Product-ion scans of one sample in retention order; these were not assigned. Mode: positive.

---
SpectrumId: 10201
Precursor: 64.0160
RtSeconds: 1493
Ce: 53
mz: [64.018, 57.503, 57.279, 52.060, 50.434]
intensity: [999, 552, 529, 604, 581]

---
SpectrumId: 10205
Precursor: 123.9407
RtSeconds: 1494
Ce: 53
mz: [77.091]
intensity: [999]

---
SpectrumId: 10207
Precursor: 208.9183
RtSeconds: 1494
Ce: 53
mz: [181.098, 145.010, 84.045, 74.909, 63.034]
intensity: [999, 578, 993, 473, 528]

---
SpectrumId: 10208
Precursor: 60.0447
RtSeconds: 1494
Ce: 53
mz: [60.081, 60.056, 60.045, 59.087]
intensity: [999, 17, 62, 7]

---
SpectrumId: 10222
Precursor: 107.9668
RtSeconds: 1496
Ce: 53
mz: [95.950, 76.990, 63.000]
intensity: [611, 530, 999]

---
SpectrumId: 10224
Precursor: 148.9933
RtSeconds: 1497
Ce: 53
mz: [137.100, 114.076, 107.967, 92.004, 57.966]
intensity: [794, 621, 999, 762, 586]

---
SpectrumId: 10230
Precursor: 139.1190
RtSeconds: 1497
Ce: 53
mz: [127.093, 125.129, 121.040, 92.110]
intensity: [711, 669, 859, 999]

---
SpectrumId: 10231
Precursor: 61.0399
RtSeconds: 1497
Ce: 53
mz: [61.040, 54.457]
intensity: [999, 147]

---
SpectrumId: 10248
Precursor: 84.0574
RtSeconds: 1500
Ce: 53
mz: [67.025, 56.050]
intensity: [685, 999]

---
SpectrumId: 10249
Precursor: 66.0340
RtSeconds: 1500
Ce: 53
mz: [66.034, 57.400, 51.337, 51.198, 50.959]
intensity: [999, 33, 35, 39, 30]

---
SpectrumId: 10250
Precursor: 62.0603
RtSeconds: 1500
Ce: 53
mz: [62.061, 58.730, 57.365]
intensity: [999, 249, 230]

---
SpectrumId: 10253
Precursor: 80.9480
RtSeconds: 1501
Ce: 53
mz: [54.034, 53.998]
intensity: [999, 356]

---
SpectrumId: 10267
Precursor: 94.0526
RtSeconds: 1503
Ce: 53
mz: [61.740, 52.942]
intensity: [999, 824]

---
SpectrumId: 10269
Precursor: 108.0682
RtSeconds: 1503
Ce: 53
mz: [94.905, 92.005, 92.000, 63.000]
intensity: [390, 414, 484, 999]

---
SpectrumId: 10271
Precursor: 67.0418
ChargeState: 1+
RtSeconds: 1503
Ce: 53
mz: [63.975, 63.504, 60.310]
intensity: [999, 829, 814]

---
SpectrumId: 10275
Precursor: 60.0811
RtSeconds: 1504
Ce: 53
mz: [60.081, 60.056, 60.045]
intensity: [999, 15, 80]

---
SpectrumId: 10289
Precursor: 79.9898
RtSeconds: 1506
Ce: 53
mz: [67.105, 63.660, 57.066, 53.770, 53.022, 52.486]
intensity: [999, 922, 900, 875, 908, 910]

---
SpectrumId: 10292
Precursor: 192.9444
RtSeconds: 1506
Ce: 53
mz: [182.830, 147.031, 118.091, 109.036]
intensity: [999, 728, 781, 744]

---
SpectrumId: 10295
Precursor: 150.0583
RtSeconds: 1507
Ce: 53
mz: [104.053, 73.033, 66.935, 61.011, 56.050]
intensity: [487, 311, 302, 753, 999]

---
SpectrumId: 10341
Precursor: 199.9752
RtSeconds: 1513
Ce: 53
mz: [128.004, 92.002, 84.871, 56.963]
intensity: [814, 999, 809, 809]

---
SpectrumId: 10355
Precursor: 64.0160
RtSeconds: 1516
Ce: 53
mz: [64.018, 52.015, 51.955, 50.414]
intensity: [999, 400, 398, 349]

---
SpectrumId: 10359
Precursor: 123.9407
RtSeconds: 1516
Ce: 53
mz: [116.839, 77.091]
intensity: [398, 999]

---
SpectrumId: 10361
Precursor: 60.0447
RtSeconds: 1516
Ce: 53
mz: [60.081, 60.056, 60.045]
intensity: [999, 33, 73]

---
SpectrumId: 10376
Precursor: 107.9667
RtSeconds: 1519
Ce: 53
mz: [71.063, 63.000, 50.001]
intensity: [572, 999, 520]

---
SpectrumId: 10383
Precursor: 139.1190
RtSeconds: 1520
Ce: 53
mz: [121.040, 116.841, 93.045, 92.110]
intensity: [688, 554, 540, 999]

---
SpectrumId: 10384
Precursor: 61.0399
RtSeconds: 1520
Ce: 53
mz: [61.040, 56.691, 55.169]
intensity: [999, 172, 155]

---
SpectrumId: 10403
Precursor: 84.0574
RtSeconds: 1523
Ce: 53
mz: [56.050, 50.917]
intensity: [999, 359]

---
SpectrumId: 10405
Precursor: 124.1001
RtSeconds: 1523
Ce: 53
mz: [86.045, 77.091]
intensity: [501, 999]

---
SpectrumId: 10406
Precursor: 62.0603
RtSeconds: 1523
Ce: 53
mz: [62.060, 57.447, 50.753]
intensity: [999, 278, 233]

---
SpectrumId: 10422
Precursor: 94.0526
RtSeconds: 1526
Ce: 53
mz: [92.002, 61.337, 59.604, 58.044, 52.019, 51.805, 51.197]
intensity: [739, 582, 516, 530, 999, 571, 583]

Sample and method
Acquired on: Thermo Q Exactive Orbitrap
Run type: blank
Title: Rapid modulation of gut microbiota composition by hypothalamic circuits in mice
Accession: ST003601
